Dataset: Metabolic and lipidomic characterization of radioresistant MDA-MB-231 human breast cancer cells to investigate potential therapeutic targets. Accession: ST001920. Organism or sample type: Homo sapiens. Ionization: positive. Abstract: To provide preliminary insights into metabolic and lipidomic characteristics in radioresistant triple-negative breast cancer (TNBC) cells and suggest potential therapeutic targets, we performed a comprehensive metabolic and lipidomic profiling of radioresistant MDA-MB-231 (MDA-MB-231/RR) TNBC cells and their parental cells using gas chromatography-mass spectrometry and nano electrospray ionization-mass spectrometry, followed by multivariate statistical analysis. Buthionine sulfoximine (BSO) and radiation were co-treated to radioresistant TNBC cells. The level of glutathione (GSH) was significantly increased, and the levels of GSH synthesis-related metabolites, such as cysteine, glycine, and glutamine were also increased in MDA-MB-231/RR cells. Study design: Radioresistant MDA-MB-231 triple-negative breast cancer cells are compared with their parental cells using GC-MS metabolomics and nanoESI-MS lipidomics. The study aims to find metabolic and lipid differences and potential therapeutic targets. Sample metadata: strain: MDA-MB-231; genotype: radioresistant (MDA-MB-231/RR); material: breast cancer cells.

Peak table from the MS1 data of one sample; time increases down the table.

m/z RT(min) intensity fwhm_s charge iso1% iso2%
562.5 0.10 2.2e4 2 - - -
676.9 0.10 2.1e4 2 - - -
825.7 0.10 2.1e4 5 - - -
1034.4 0.10 2.0e4 2 - - -
591.0 0.10 2.7e4 8 - - -
1168.2 0.10 2.2e4 4 - - -
806.4 0.10 2.0e4 2 1 67 -
719.3 0.10 2.0e4 3 - - -
799.4 0.10 3.1e4 9 - - -
808.2 0.10 2.6e4 2 - - -
640.9 0.10 2.3e4 9 - - -
791.5 0.10 2.0e4 9 - - -
585.4 0.11 4.1e4 1 - - -
985.5 0.11 4.0e4 1 - - -
595.8 0.11 2.8e4 8 - - -
522.4 0.11 2.1e4 3 - - -
785.8 0.11 3.5e4 3 - - -
734.5 0.11 2.7e4 2 - - -
615.4 0.11 2.5e4 2 - - -
805.1 0.11 3.8e4 3 1 61 -
703.4 0.11 2.8e4 5 - - -
831.1 0.11 2.1e4 6 - - -
593.0 0.11 3.6e4 6 - - -
895.3 0.11 2.7e4 3 - - -
684.1 0.11 2.4e4 1 - - -
835.0 0.11 2.4e4 5 - - -
702.6 0.11 2.1e4 2 - - -
1038.6 0.11 2.1e4 4 - - -
584.8 0.11 3.8e4 2 - - -
627.1 0.11 3.0e4 5 - - -
1034.5 0.11 2.4e4 7 - - -
1042.3 0.11 2.3e4 3 - - -
794.4 0.12 2.2e4 8 - - -
564.9 0.12 2.1e4 10 - - -
782.7 0.12 2.5e4 6 - - -
625.9 0.12 2.6e4 3 - - -
592.1 0.12 2.5e4 1 - - -
835.5 0.12 2.4e4 4 - - -
809.4 0.12 2.1e4 14 - - -
587.1 0.12 2.1e4 7 - - -
824.7 0.12 2.0e4 2 - - -
563.2 0.12 4.2e4 4 - - -
671.3 0.12 2.0e4 4 - - -
746.5 0.13 3.3e4 12 - - -
563.3 0.13 3.0e4 1 - - -
734.4 0.13 2.4e4 5 - - -
792.8 0.13 2.2e4 2 - - -
895.3 0.13 3.7e4 10 - - -
608.2 0.13 3.4e4 1 - - -
615.0 0.13 3.1e4 3 - - -
768.7 0.13 2.2e4 3 - - -
532.2 0.13 4.2e4 3 - - -
919.9 0.13 2.7e4 2 - - -
606.6 0.13 2.2e4 7 - - -
1040.7 0.13 2.3e4 7 - - -
823.1 0.13 2.2e4 10 - - -
548.7 0.13 2.0e4 1 - - -
808.5 0.13 2.6e4 8 - - -
825.0 0.13 2.2e4 8 - - -
721.4 0.14 2.4e4 3 - - -
960.2 0.14 2.0e4 1 - - -
1038.1 0.14 2.0e4 9 - - -
1014.4 0.14 3.2e4 2 - - -
775.0 0.14 3.0e4 11 - - -
732.1 0.14 2.7e4 1 - - -
790.2 0.14 2.7e4 6 - - -
612.9 0.14 2.7e4 11 - - -
776.3 0.14 2.5e4 5 - - -
596.3 0.14 2.4e4 1 - - -
986.2 0.14 2.2e4 3 - - -
747.4 0.14 2.2e4 7 - - -
735.6 0.14 2.1e4 3 - - -
625.0 0.14 3.0e4 4 - - -
818.2 0.14 2.9e4 2 - - -
896.1 0.14 2.8e4 1 - - -
814.3 0.14 2.6e4 2 - - -
639.2 0.14 2.4e4 6 - - -
831.5 0.14 2.2e4 3 - - -
813.7 0.14 2.1e4 14 - - -
1038.7 0.14 2.1e4 2 - - -
625.9 0.14 2.1e4 6 - - -
747.7 0.14 2.0e4 4 - - -
824.4 0.14 2.0e4 1 - - -
590.6 0.14 2.0e4 3 - - -
576.3 0.14 2.9e4 2 - - -
895.6 0.14 3.3e4 3 - - -
586.2 0.14 2.9e4 7 - - -
1034.9 0.14 2.8e4 8 - - -
623.0 0.14 2.6e4 10 - - -
799.3 0.15 3.3e4 9 - - -
806.5 0.15 2.1e4 4 - - -
504.5 0.15 2.0e4 8 - - -
744.5 0.15 2.0e4 4 - - -
617.1 0.15 2.1e4 6 - - -
825.0 0.15 2.0e4 1 - - -
610.1 0.15 3.8e4 10 - - -
592.9 0.15 4.0e4 11 - - -
799.0 0.15 3.2e4 8 - - -
1034.3 0.15 2.4e4 4 - - -
685.4 0.15 2.4e4 6 - - -
585.4 0.16 3.6e4 1 - - -
784.5 0.16 3.5e4 6 - - -
684.0 0.16 2.4e4 4 - - -
799.7 0.16 3.1e4 10 - - -
774.9 0.16 2.9e4 11 - - -
611.2 0.16 4.2e4 3 - - -
758.1 0.16 3.0e4 6 - - -
615.0 0.16 2.7e4 6 - - -
811.5 0.16 2.2e4 2 - - -
822.3 0.16 2.0e4 4 - - -
607.8 0.16 2.6e4 4 - - -
704.5 0.16 2.0e4 3 - - -
897.0 0.17 2.6e4 5 - - -
1032.9 0.17 2.1e4 2 - - -
799.0 0.17 2.3e4 1 - - -
782.7 0.17 2.2e4 5 - - -
834.2 0.17 2.1e4 2 - - -
794.6 0.17 2.1e4 6 - - -
1169.0 0.17 2.1e4 1 - - -
774.2 0.17 2.0e4 1 - - -
895.8 0.17 3.7e4 8 - - -
797.7 0.17 2.1e4 1 - - -
1039.1 0.17 2.0e4 4 - - -
721.6 0.17 2.5e4 2 - - -
508.6 0.18 2.8e4 9 - - -
565.4 0.18 2.0e4 1 - - -
784.3 0.18 2.7e4 3 - - -
805.3 0.18 2.7e4 1 - - -
508.7 0.18 2.3e4 2 - - -
598.9 0.18 2.1e4 5 - - -
800.0 0.18 3.7e4 6 - - -
775.3 0.18 3.1e4 2 - - -
733.5 0.18 2.9e4 8 - - -
774.4 0.18 2.9e4 11 - - -
576.6 0.18 3.4e4 2 - - -
683.9 0.18 3.1e4 1 - - -
624.6 0.18 2.6e4 4 - - -
833.8 0.18 2.6e4 6 - - -
704.3 0.18 2.5e4 4 - - -
609.3 0.18 3.5e4 4 - - -
685.0 0.18 3.0e4 3 - - -
522.7 0.18 2.7e4 9 - - -
734.6 0.18 2.6e4 5 - - -
756.5 0.18 2.5e4 2 - - -
830.4 0.18 2.1e4 4 - - -
532.7 0.18 2.0e4 2 - - -
640.1 0.18 2.0e4 7 - - -
784.7 0.19 3.5e4 5 - - -
642.6 0.19 2.5e4 2 1 57 -
1069.9 0.19 2.0e4 3 - - -
707.8 0.19 2.0e4 4 - - -
748.4 0.19 2.0e4 8 - - -
1015.3 0.19 2.0e4 5 - - -
821.1 0.19 2.9e4 5 - - -
811.8 0.19 2.1e4 9 - - -
578.1 0.19 3.3e4 3 - - -
833.0 0.19 3.1e4 9 - - -
606.9 0.19 2.8e4 11 - - -
591.2 0.19 2.5e4 8 - - -
585.5 0.19 2.4e4 1 - - -
826.3 0.19 2.2e4 12 - - -
615.3 0.19 2.6e4 4 - - -
704.4 0.19 2.7e4 8 - - -
480.6 0.19 2.2e4 9 - - -
825.3 0.19 2.1e4 5 - - -
532.2 0.20 3.5e4 7 - - -
814.9 0.20 3.2e4 6 - - -
828.0 0.20 2.5e4 3 - - -
1168.5 0.20 2.5e4 3 - - -
564.9 0.20 2.2e4 6 - - -
795.2 0.20 2.1e4 3 - - -
1054.2 0.20 2.1e4 1 - - -
781.8 0.20 2.0e4 2 - - -
537.2 0.20 2.0e4 4 - - -
607.6 0.20 3.0e4 16 - - -
810.7 0.20 2.6e4 15 - - -
734.8 0.20 2.2e4 2 - - -
823.8 0.20 2.0e4 3 - - -
624.8 0.20 2.7e4 2 - - -
1032.8 0.20 2.1e4 3 - - -
791.2 0.20 2.0e4 1 - - -
722.3 0.20 2.0e4 3 - - -
1014.4 0.20 3.2e4 5 1 55 -
720.6 0.20 3.1e4 3 - - -
766.2 0.20 2.3e4 2 - - -
778.3 0.20 2.0e4 1 - - -
507.3 0.20 2.6e4 1 - - -
686.0 0.20 2.4e4 6 - - -
583.1 0.20 2.3e4 6 - - -
687.4 0.20 2.3e4 7 - - -
823.9 0.20 2.2e4 7 - - -
821.9 0.20 2.2e4 4 - - -
719.8 0.20 2.0e4 3 - - -
563.1 0.21 3.6e4 5 - - -
576.2 0.21 3.5e4 6 - - -
812.3 0.21 2.2e4 5 - - -
986.6 0.21 2.1e4 4 - - -
826.7 0.21 2.0e4 3 - - -
759.2 0.21 3.8e4 6 - - -
522.7 0.21 2.5e4 16 - - -
